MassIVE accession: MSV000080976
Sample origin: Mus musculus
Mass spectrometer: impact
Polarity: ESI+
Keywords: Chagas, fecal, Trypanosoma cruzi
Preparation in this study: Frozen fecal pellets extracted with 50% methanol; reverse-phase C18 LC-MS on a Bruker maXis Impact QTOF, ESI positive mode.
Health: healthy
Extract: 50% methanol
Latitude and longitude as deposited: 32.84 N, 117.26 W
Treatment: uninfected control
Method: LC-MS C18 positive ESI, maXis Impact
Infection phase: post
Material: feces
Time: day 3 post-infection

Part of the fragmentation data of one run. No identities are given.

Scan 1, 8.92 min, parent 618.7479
615.7427 100
615.4080 65
616.0719 54
117.0959 32
616.4077 24
389.2505 24
447.2962 21
175.1365 18
563.3708 15
505.3326 13

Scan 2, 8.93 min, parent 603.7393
600.7267 100
117.0952 59
389.2520 56
601.0616 54
505.3306 47
447.2921 47
175.1361 43
601.3958 38
313.2008 27
319.1364 27

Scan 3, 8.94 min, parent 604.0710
601.0637 100
600.7302 60
447.2938 41
117.0955 40
175.1375 38
601.3958 38
505.3388 33
389.2524 23
331.2110 22
601.7320 20

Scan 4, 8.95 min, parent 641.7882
117.0956 100
505.3318 100
639.7515 99
639.4131 98
640.0860 98
447.2914 96
389.2520 92
175.1370 89
621.4188 61
563.3755 60

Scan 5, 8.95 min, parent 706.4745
706.4662 100
703.7924 29
117.0956 29
175.1362 27
133.0896 20
703.4543 16
157.1261 16
177.1154 16
704.1251 16
89.0657 15

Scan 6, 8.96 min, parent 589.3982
389.2535 100
117.0956 77
447.2925 68
586.3837 67
300.1443 58
586.0461 56
299.1388 52
175.1371 50
313.2009 49
331.2079 46

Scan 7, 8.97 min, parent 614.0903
611.3922 100
611.8893 84
117.0956 54
175.1373 47
447.2920 45
389.2525 41
133.0891 35
612.3956 32
563.3733 28
505.3169 26

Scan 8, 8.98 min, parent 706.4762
706.4664 100
133.0902 53
117.0958 49
175.1363 40
177.1172 34
670.4592 28
157.1267 26
99.0863 26
670.9611 20
703.7972 18

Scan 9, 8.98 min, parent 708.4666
708.4647 100
706.4692 39
133.0916 13
175.1377 11
99.0852 10
670.9588 10
177.1173 10
89.0642 10
670.4544 9
117.0952 8

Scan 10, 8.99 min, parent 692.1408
117.0953 100
175.1378 68
505.3361 59
689.1227 56
689.4537 52
389.2537 48
133.0908 48
99.0838 44
447.2933 39
563.3779 39

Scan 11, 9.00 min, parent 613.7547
447.2897 100
611.3904 90
389.2501 83
563.3701 69
133.0900 67
117.0947 65
175.1356 64
505.3371 59
611.8948 58
157.1250 47

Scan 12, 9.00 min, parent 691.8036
117.0960 100
175.1369 64
688.7865 52
447.2912 50
133.0898 49
157.1263 43
115.0792 40
389.2487 39
99.0854 39
505.3321 32

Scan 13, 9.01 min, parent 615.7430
615.7405 100
447.2935 15
389.2480 12
505.3271 9
563.3768 9
117.0940 8
175.1376 7
581.3544 5
157.1257 5
349.1849 5

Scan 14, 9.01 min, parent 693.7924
693.7905 100
117.0955 16
175.1364 12
389.2454 9
115.0800 9
133.0909 8
447.2919 8
89.0651 7
99.0850 7
505.3366 7

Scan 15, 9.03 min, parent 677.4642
133.0901 100
117.0956 96
175.1373 95
674.7763 86
99.0851 73
674.1088 71
674.4380 67
115.0801 52
177.1174 45
157.1268 43

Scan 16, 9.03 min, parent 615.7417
615.7403 100
447.2906 16
389.2509 14
505.3316 12
117.0947 11
175.1358 10
563.3738 9
313.2004 8
349.1847 5
465.2671 5

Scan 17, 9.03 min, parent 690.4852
688.4453 100
133.0896 93
117.0950 88
175.1377 78
688.7870 59
688.1138 55
99.0851 51
505.3334 48
447.2905 47
621.4165 43

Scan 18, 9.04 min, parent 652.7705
649.7625 100
649.4276 66
650.0955 52
117.0945 42
133.0909 32
650.4235 32
87.0487 28
389.2517 28
157.1282 27
447.2924 26

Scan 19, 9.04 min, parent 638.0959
635.1500 100
117.0953 62
87.0491 60
635.0795 55
175.1342 52
389.2521 38
157.1257 35
447.2975 32
331.2085 29
635.4139 28

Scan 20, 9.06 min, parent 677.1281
117.0951 100
133.0893 72
175.1353 63
157.1264 56
177.1159 55
674.4358 52
233.1774 50
447.2923 46
505.3346 46
115.0812 42

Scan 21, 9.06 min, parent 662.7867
117.0961 100
659.4311 72
659.7675 66
175.1362 48
660.1022 42
133.0896 41
389.2508 39
89.0646 35
447.2930 34
157.1263 33

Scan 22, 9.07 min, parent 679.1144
679.1151 100
117.0955 11
677.4106 8
389.2525 7
175.1369 7
677.0797 7
447.2912 7
133.0902 7
505.3372 6
563.3752 6

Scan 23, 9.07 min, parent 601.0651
601.0651 100
447.2964 17
389.2554 11
117.0950 11
563.3815 10
175.1378 10
505.3328 9
313.2058 8
595.3689 7
133.0896 6

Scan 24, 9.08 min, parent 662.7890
117.0960 100
133.0904 75
175.1366 61
389.2523 56
447.2916 55
505.3362 50
659.4327 48
157.1261 45
659.7640 39
89.0643 37

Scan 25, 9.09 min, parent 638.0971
635.0878 100
634.7533 70
635.4226 58
87.0494 32
635.7566 27
117.0958 26
389.2534 23
447.2956 20
175.1372 18
635.1437 16

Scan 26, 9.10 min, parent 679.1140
679.1158 100
389.2513 10
447.2944 10
117.0954 9
563.3739 8
175.1366 8
505.3360 8
677.4172 7
621.4258 6
99.0868 5

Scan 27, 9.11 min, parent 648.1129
133.0906 100
447.2933 90
117.0961 89
175.1362 75
644.7527 72
505.3281 70
645.0953 65
177.1159 54
99.0856 54
389.2497 51

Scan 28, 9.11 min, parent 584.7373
117.0951 100
389.2521 81
447.2912 70
582.3743 56
505.3334 55
581.3813 49
233.1784 45
582.8752 41
175.1361 38
133.0898 37

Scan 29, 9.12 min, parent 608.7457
175.1360 100
447.2957 100
389.2533 96
117.0949 72
505.3338 68
87.0503 61
605.3936 50
586.3912 43
605.7360 43
313.2001 37

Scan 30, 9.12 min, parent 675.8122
673.7711 100
673.4360 75
674.1080 53
447.2957 29
117.0957 27
175.1366 20
621.4184 19
563.3761 19
505.3347 17
133.0895 17
